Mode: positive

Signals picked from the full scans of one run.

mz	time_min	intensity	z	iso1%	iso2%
130.973	12.02	1.4e1	-	-	-
533.370	12.02	1.0e1	-	-	-
115.967	12.03	2.1e1	-	-	-
130.968	12.03	1.8e1	-	-	-
262.154	12.03	6.1e0	-	-	-
440.375	12.04	3.2e1	-	-	-
110.021	12.05	3.7e1	-	-	-
489.346	12.05	1.6e1	-	-	-
314.267	12.05	4.1e0	-	-	-
160.977	12.05	3.0e0	-	-	-
256.918	12.06	6.9e0	-	-	-
190.971	12.06	3.0e0	-	-	-
313.251	12.07	1.8e1	-	-	-
258.900	12.07	9.1e0	-	-	-
110.520	12.07	5.1e0	-	-	-
182.966	12.08	2.1e1	-	-	-
111.985	12.08	9.1e0	-	-	-
573.467	12.08	4.1e0	-	-	-
116.972	12.08	3.0e0	-	-	-
440.362	12.08	3.3e1	-	-	-
115.972	12.08	2.1e1	-	-	-
243.898	12.09	1.7e1	-	-	-
101.074	12.09	1.2e1	-	-	-
178.995	12.09	7.1e0	-	-	-
169.977	12.09	6.8e0	-	-	-
396.343	12.10	2.6e1	-	-	-
112.519	12.10	1.8e1	-	-	-
142.990	12.10	1.1e1	-	-	-
352.318	12.11	8.1e0	-	-	-
147.973	12.11	3.0e0	-	-	-
141.001	12.12	2.9e1	-	-	-
498.379	12.12	2.7e1	-	-	-
113.019	12.12	1.9e1	-	-	-
113.969	12.13	3.6e1	-	-	-
424.371	12.13	2.1e1	-	-	-
358.263	12.13	9.6e0	-	-	-
102.132	12.13	4.1e0	-	-	-
415.237	12.13	9.6e0	-	-	-
149.036	12.14	4.1e0	-	-	-
109.516	12.14	3.0e0	-	-	-
380.340	12.15	3.3e1	-	-	-
254.931	12.15	3.0e0	-	-	-
314.913	12.15	2.0e0	-	-	-
231.962	12.15	2.0e0	-	-	-
100.015	12.16	1.5e1	-	-	-
208.948	12.16	2.0e0	-	-	-
184.987	12.17	3.5e1	-	-	-
117.961	12.17	9.1e0	-	-	-
113.516	12.17	3.0e0	-	-	-
128.957	12.18	2.0e1	-	-	-
350.327	12.18	9.1e0	-	-	-
182.193	12.18	3.0e0	-	-	-
165.993	12.19	1.4e1	-	-	-
313.247	12.19	1.3e1	-	-	-
579.292	12.19	1.2e1	-	-	-
303.909	12.19	3.0e0	-	-	-
142.995	12.19	8.1e0	-	-	-
114.015	12.19	7.6e0	-	-	-
101.069	12.19	7.4e0	-	-	-
109.973	12.19	2.0e0	-	-	-
410.355	12.20	2.4e1	-	-	-
101.510	12.20	9.1e0	-	-	-
112.958	12.20	8.1e0	-	-	-
201.008	12.20	5.1e0	-	-	-
287.224	12.20	2.0e0	-	-	-
141.965	12.21	3.9e1	-	-	-
499.403	12.21	7.1e0	-	-	-
183.970	12.21	3.0e0	-	-	-
258.897	12.22	9.7e0	-	-	-
102.510	12.22	6.1e0	-	-	-
444.342	12.22	5.1e0	-	-	-
108.961	12.22	4.1e0	-	-	-
247.937	12.22	3.0e0	-	-	-
241.894	12.23	2.1e1	-	-	-
125.969	12.23	1.2e1	-	-	-
130.010	12.23	8.1e0	-	-	-
502.392	12.24	4.1e0	-	-	-
103.508	12.24	3.0e0	-	-	-
155.987	12.25	5.1e0	-	-	-
183.970	12.26	3.0e0	-	-	-
111.525	12.28	3.1e1	-	-	-
101.011	12.28	6.9e0	-	-	-
124.961	12.28	4.1e0	-	-	-
102.125	12.28	4.1e0	-	-	-
122.963	12.28	2.0e0	-	-	-
140.951	12.29	1.0e1	-	-	-
102.011	12.29	3.9e0	-	-	-
141.000	12.30	2.3e1	-	-	-
111.985	12.30	9.2e0	-	-	-
119.959	12.30	4.1e0	-	-	-
416.236	12.30	4.1e0	-	-	-
497.347	12.30	3.4e1	-	-	-
143.967	12.30	3.4e1	-	-	-
592.589	12.30	3.0e0	-	-	-
140.996	12.31	2.3e1	-	-	-
349.298	12.32	7.1e0	-	-	-
195.996	12.32	3.0e0	-	-	-
224.990	12.33	4.1e0	-	-	-
165.992	12.34	1.7e1	-	-	-
130.009	12.34	1.1e1	-	-	-
110.521	12.34	7.1e0	-	-	-
112.076	12.34	4.1e0	-	-	-
286.892	12.34	3.0e0	-	-	-
252.864	12.34	2.0e0	-	-	-
138.995	12.35	6.1e0	-	-	-
113.966	12.35	3.4e1	-	-	-
101.510	12.35	1.2e1	-	-	-
159.975	12.36	9.5e0	-	-	-
137.981	12.37	7.1e0	-	-	-
261.224	12.37	4.1e0	-	-	-
129.041	12.37	3.0e0	-	-	-
391.803	12.38	2.0e0	-	-	-
112.519	12.39	2.3e1	-	-	-
130.968	12.39	1.6e1	-	-	-
143.962	12.40	3.2e1	-	-	-
114.018	12.40	5.1e0	-	-	-
243.899	12.41	1.6e1	-	-	-
131.536	12.41	2.0e0	-	-	-
156.993	12.41	1.1e1	-	-	-
103.959	12.41	2.0e0	-	-	-
124.954	12.42	6.1e0	-	-	-
130.011	12.43	7.4e0	-	-	-
110.526	12.43	6.1e0	-	-	-
161.980	12.43	3.4e0	-	-	-
110.970	12.43	3.0e0	-	-	-
113.969	12.45	3.4e1	-	-	-
188.986	12.45	4.1e0	-	-	-
109.021	12.45	3.0e0	-	-	-
158.006	12.47	1.5e1	-	-	-
117.962	12.47	1.1e1	-	-	-
144.990	12.47	8.1e0	-	-	-
354.927	12.47	4.1e0	-	-	-
139.029	12.47	3.0e0	-	-	-
115.115	12.47	2.0e0	-	-	-
110.019	12.48	2.8e1	-	-	-
128.953	12.48	1.7e1	-	-	-
140.957	12.48	1.1e1	-	-	-
171.147	12.48	3.0e0	-	-	-
114.018	12.49	1.0e1	-	-	-
127.962	12.50	3.0e0	-	-	-
286.916	12.52	6.9e0	-	-	-
111.525	12.52	3.6e1	-	-	-
115.966	12.54	2.7e1	-	-	-
145.957	12.54	1.5e1	-	-	-
517.389	12.54	1.1e1	-	-	-
108.020	12.54	4.1e0	-	-	-
163.993	12.55	7.1e0	-	-	-
242.889	12.55	5.1e0	-	-	-
525.302	12.55	3.0e0	-	-	-
113.965	12.56	2.2e1	-	-	-
102.014	12.56	3.0e0	-	-	-
150.032	12.56	3.0e0	-	-	-
158.004	12.57	1.1e1	-	-	-
126.976	12.57	8.1e0	-	-	-
109.018	12.57	3.0e0	-	-	-
165.985	12.58	1.2e1	-	-	-
149.032	12.59	2.5e1	-	-	-
137.966	12.59	1.3e1	-	-	-
306.925	12.59	3.0e0	-	-	-
100.015	12.60	1.7e1	-	-	-
138.977	12.60	1.2e1	-	-	-
102.510	12.60	7.1e0	-	-	-
639.201	12.61	4.1e0	-	-	-
186.972	12.62	3.2e1	-	-	-
117.964	12.62	1.2e1	-	-	-
113.018	12.63	2.2e1	-	-	-
127.974	12.63	4.1e0	-	-	-
111.707	12.63	3.0e0	-	-	-
113.967	12.63	3.1e1	-	-	-
424.076	12.63	3.0e0	-	-	-
101.508	12.64	8.1e0	-	-	-
176.973	12.64	4.1e0	-	-	-
149.028	12.65	2.5e1	-	-	-
256.927	12.65	6.1e0	-	-	-
391.293	12.65	4.1e0	-	-	-
102.010	12.65	3.0e0	-	-	-
139.023	12.65	3.0e0	-	-	-
140.957	12.66	1.4e1	-	-	-
163.988	12.66	4.1e0	-	-	-
451.368	12.66	4.1e0	-	-	-
421.780	12.66	2.0e0	-	-	-
142.991	12.67	1.6e1	-	-	-
241.895	12.68	2.0e1	-	-	-
101.966	12.68	4.9e0	-	-	-
178.982	12.68	6.1e0	-	-	-
258.905	12.68	6.1e0	-	-	-
100.959	12.68	5.1e0	-	-	-
165.991	12.71	1.7e1	-	-	-
155.971	12.71	6.1e0	-	-	-
186.970	12.72	2.9e1	-	-	-
182.974	12.72	2.5e1	-	-	-
145.962	12.72	2.3e1	-	-	-
137.981	12.72	7.1e0	-	-	-
313.908	12.72	6.1e0	-	-	-
182.190	12.72	2.0e0	-	-	-
128.956	12.73	1.8e1	-	-	-
100.012	12.73	1.5e1	-	-	-
145.957	12.74	1.7e1	-	-	-
188.969	12.74	5.1e0	-	-	-
112.074	12.74	3.1e0	-	-	-
429.321	12.75	2.6e1	-	-	-
184.988	12.77	3.8e1	-	-	-
110.021	12.77	3.7e1	-	-	-
158.971	12.77	3.5e1	-	-	-
243.892	12.77	2.7e1	-	-	-
407.345	12.77	1.0e1	-	-	-
201.010	12.77	7.1e0	-	-	-
173.003	12.77	4.1e0	-	-	-
149.997	12.78	6.3e0	-	-	-
152.997	12.79	3.0e0	-	-	-
468.396	12.79	1.9e1	-	-	-
112.304	12.79	5.1e0	-	-	-
100.958	12.79	3.0e0	-	-	-
512.434	12.80	6.1e0	-	-	-
182.192	12.81	4.0e0	-	-	-
223.994	12.82	1.6e1	-	-	-
160.985	12.82	5.3e0	-	-	-
113.511	12.82	2.0e0	-	-	-
471.260	12.83	4.1e0	-	-	-
114.017	12.84	6.7e0	-	-	-
113.968	12.85	3.3e1	-	-	-
243.889	12.85	2.5e1	-	-	-
154.975	12.85	2.1e1	-	-	-
385.299	12.85	1.9e1	-	-	-
125.966	12.85	5.1e0	-	-	-
167.983	12.85	4.1e0	-	-	-
293.879	12.85	3.0e0	-	-	-
245.892	12.86	9.1e0	-	-	-
563.202	12.86	6.1e0	-	-	-
115.970	12.88	2.7e1	-	-	-
101.074	12.88	1.3e1	-	-	-
338.278	12.88	1.0e1	-	-	-
340.361	12.88	9.1e0	-	-	-
147.962	12.88	5.7e0	-	-	-
108.021	12.88	4.1e0	-	-	-
159.968	12.89	6.1e0	-	-	-
183.960	12.89	5.1e0	-	-	-
139.025	12.89	3.0e0	-	-	-
111.442	12.89	3.0e0	-	-	-
570.472	12.90	4.1e0	-	-	-
128.958	12.90	1.4e1	-	-	-
101.013	12.90	9.1e0	-	-	-
293.888	12.90	6.1e0	-	-	-
364.339	12.90	5.1e0	-	-	-
614.477	12.90	4.1e0	-	-	-
149.026	12.91	5.4e0	-	-	-
109.022	12.92	3.0e0	-	-	-
100.016	12.93	1.8e1	-	-	-
244.890	12.93	4.1e0	-	-	-
112.518	12.94	2.8e1	1	11	-
165.988	12.94	1.7e1	1	18	29
102.128	12.94	9.1e0	-	-	-
102.509	12.94	6.1e0	-	-	-
141.961	12.95	3.3e1	-	-	-
112.964	12.95	9.1e0	-	-	-
180.005	12.95	4.1e0	-	-	-
575.425	12.95	3.0e0	-	-	-
163.990	12.96	1.2e1	-	-	-
415.306	12.96	5.1e0	-	-	-
110.978	12.96	4.7e0	-	-	-
161.978	12.96	4.1e0	-	-	-
385.304	12.97	1.8e1	-	-	-
124.963	12.97	8.1e0	-	-	-
491.278	12.98	9.2e0	-	-	-
386.291	12.99	4.1e0	-	-	-
112.521	13.00	2.5e1	-	-	-
158.968	13.01	3.9e1	-	-	-
156.986	13.01	1.1e1	-	-	-
178.993	13.01	9.1e0	-	-	-
258.908	13.01	8.0e0	-	-	-
125.965	13.01	1.2e1	-	-	-
241.895	13.02	2.6e1	-	-	-
182.964	13.02	2.5e1	-	-	-
394.365	13.02	8.1e0	-	-	-
101.010	13.02	6.9e0	-	-	-
103.959	13.02	3.0e0	-	-	-
111.476	13.02	2.0e0	-	-	-
100.284	13.03	2.0e0	-	-	-
335.263	13.04	3.0e0	-	-	-
140.999	13.05	3.0e1	-	-	-
145.957	13.05	2.0e1	-	-	-
159.966	13.06	7.1e0	-	-	-
256.917	13.06	7.1e0	-	-	-
154.965	13.07	8.1e0	-	-	-
413.283	13.07	3.0e0	-	-	-
111.415	13.08	2.0e0	-	-	-
112.518	13.09	2.5e1	-	-	-
549.428	13.09	6.1e0	-	-	-
101.510	13.10	1.1e1	-	-	-
102.508	13.10	5.1e0	-	-	-
169.984	13.10	5.1e0	-	-	-
112.791	13.10	4.1e0	-	-	-
139.027	13.10	3.0e0	-	-	-
183.965	13.10	3.0e0	-	-	-
131.531	13.10	2.0e0	-	-	-
117.966	13.11	1.1e1	-	-	-
124.964	13.11	7.1e0	-	-	-
102.137	13.11	3.0e0	-	-	-
111.560	13.11	2.0e0	-	-	-
186.978	13.12	2.9e1	-	-	-
182.970	13.12	2.7e1	-	-	-
137.969	13.12	1.0e1	-	-	-
341.271	13.12	7.1e0	-	-	-
108.523	13.12	5.1e0	-	-	-
243.893	13.12	3.0e1	-	-	-
171.151	13.12	4.1e0	-	-	-
128.952	13.13	9.1e0	-	-	-
138.979	13.13	9.1e0	-	-	-
110.964	13.13	4.1e0	-	-	-
265.187	13.13	4.1e0	-	-	-
149.028	13.14	9.1e0	-	-	-
144.980	13.14	8.4e0	-	-	-
306.899	13.14	5.1e0	-	-	-
158.016	13.15	8.1e0	-	-	-
108.963	13.15	6.1e0	-	-	-
335.275	13.15	4.1e0	-	-	-
269.186	13.15	3.0e0	-	-	-
229.149	13.15	2.0e0	-	-	-
540.458	13.16	2.0e0	-	-	-
109.020	13.17	3.0e0	-	-	-
156.997	13.17	1.2e1	-	-	-
160.973	13.17	9.1e0	-	-	-
112.961	13.17	6.1e0	-	-	-
102.094	13.17	3.1e0	-	-	-
523.485	13.17	2.0e0	-	-	-
142.996	13.19	1.5e1	-	-	-
100.954	13.19	5.4e0	-	-	-
109.516	13.19	3.0e0	-	-	-
112.522	13.20	2.3e1	-	-	-
417.257	13.20	1.5e1	-	-	-
223.997	13.21	1.9e1	-	-	-
284.925	13.21	1.3e1	-	-	-
144.984	13.21	1.1e1	-	-	-
142.967	13.21	4.2e0	-	-	-
115.967	13.22	2.2e1	-	-	-
117.960	13.23	1.5e1	-	-	-
130.971	13.23	1.2e1	-	-	-
111.704	13.23	4.1e0	-	-	-
398.335	13.23	3.0e0	-	-	-
131.534	13.23	3.0e0	-	-	-
225.906	13.23	2.0e0	-	-	-
241.886	13.23	2.1e1	-	-	-
101.075	13.23	1.7e1	-	-	-
100.014	13.23	1.5e1	-	-	-
108.022	13.23	3.0e0	-	-	-
158.968	13.24	2.9e1	-	-	-
100.965	13.24	8.1e0	-	-	-
526.429	13.25	1.0e1	-	-	-
178.995	13.25	9.1e0	-	-	-
109.523	13.26	6.1e0	-	-	-
158.000	13.27	7.1e0	-	-	-
172.989	13.27	5.1e0	-	-	-
102.507	13.27	4.1e0	-	-	-
243.895	13.28	3.2e1	-	-	-
102.132	13.28	7.1e0	-	-	-
113.965	13.30	2.1e1	-	-	-
101.510	13.30	1.1e1	-	-	-
102.511	13.30	7.1e0	-	-	-
542.205	13.30	5.1e0	-	-	-
417.248	13.31	1.8e1	-	-	-
178.999	13.31	6.1e0	-	-	-
391.280	13.31	3.0e0	-	-	-
637.126	13.31	2.0e0	-	-	-
290.617	13.32	1.4e1	-	-	-
165.986	13.32	1.4e1	-	-	-
491.285	13.32	9.2e0	-	-	-
153.975	13.32	6.4e0	-	-	-
160.981	13.32	5.1e0	-	-	-
447.263	13.33	3.8e1	-	-	-
344.020	13.33	4.1e0	-	-	-
128.958	13.34	1.0e1	-	-	-
108.973	13.34	3.4e0	-	-	-
270.103	13.34	2.2e1	-	-	-
541.194	13.34	1.7e1	-	-	-
537.192	13.34	1.2e1	-	-	-
443.327	13.34	7.3e0	-	-	-
140.999	13.35	3.2e1	-	-	-
113.018	13.35	3.1e1	-	-	-
466.267	13.35	1.8e1	-	-	-
101.014	13.36	1.0e1	-	-	-
101.510	13.36	8.1e0	-	-	-
540.213	13.37	8.1e0	-	-	-
539.199	13.38	3.4e1	-	-	-
337.284	13.38	3.2e1	-	-	-
271.102	13.38	1.3e1	-	-	-
137.965	13.38	1.1e1	-	-	-
505.258	13.39	3.0e1	-	-	-
165.986	13.39	1.4e1	-	-	-
245.884	13.39	1.3e1	-	-	-
111.118	13.39	6.6e0	-	-	-
140.466	13.39	4.1e0	-	-	-
158.967	13.40	2.9e1	-	-	-
223.993	13.40	2.6e1	-	-	-
541.201	13.40	2.0e1	-	-	-
466.285	13.40	1.5e1	-	-	-
100.958	13.40	9.1e0	-	-	-
381.081	13.40	3.0e0	-	-	-
140.997	13.41	2.7e1	-	-	-
113.969	13.41	2.4e1	-	-	-
165.992	13.41	1.6e1	-	-	-
